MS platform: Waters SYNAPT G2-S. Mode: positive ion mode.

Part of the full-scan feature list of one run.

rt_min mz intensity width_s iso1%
0.63 171.1486 8.7e3 24 -
0.63 100.0754 4.1e3 17 -
0.71 162.1121 8.3e5 20 -
0.71 104.1070 8.6e4 17 -
0.77 118.0862 1.4e6 17 5
0.77 381.0774 1.2e5 20 -
0.77 365.1037 8.3e4 17 -
0.77 144.1018 5.2e4 17 -
0.77 156.0419 3.2e4 29 -
0.77 140.0678 2.1e4 25 -
0.77 116.0706 1.4e4 17 -
0.77 212.1023 4.6e3 24 -
0.77 112.1117 3.3e3 24 -
0.85 158.1174 8.2e4 13 -
0.85 204.1337 3.1e4 34 -
0.85 130.0861 1.3e4 17 -
0.85 176.1277 1.1e4 17 -
0.85 145.0492 3.7e3 22 -
0.85 303.9466 2.8e3 29 -
0.91 229.1541 1.8e4 21 11
0.91 169.9857 8.9e3 17 -
0.91 166.0856 3.4e3 17 -
0.91 223.0335 2.4e3 12 -
0.91 160.0302 2.2e3 12 -
0.91 344.0302 2.0e3 20 -
0.99 133.0318 3.7e3 15 -
0.99 163.9684 2.9e3 20 -
0.99 154.9662 1.6e3 45 -
1.05 153.0406 9.8e4 20 6
1.05 136.0141 2.2e4 20 8
1.05 128.9859 4.3e3 17 -
1.05 112.9558 4.2e3 20 -
1.05 130.9662 4.0e3 20 -
1.05 191.9723 3.9e3 17 17
1.05 233.9815 3.8e3 17 -
1.05 196.9435 3.3e3 17 -
1.05 307.0819 3.1e3 28 31
1.05 110.9753 3.1e3 17 -
1.05 174.9922 2.6e3 17 -
1.05 295.0646 2.4e3 17 -
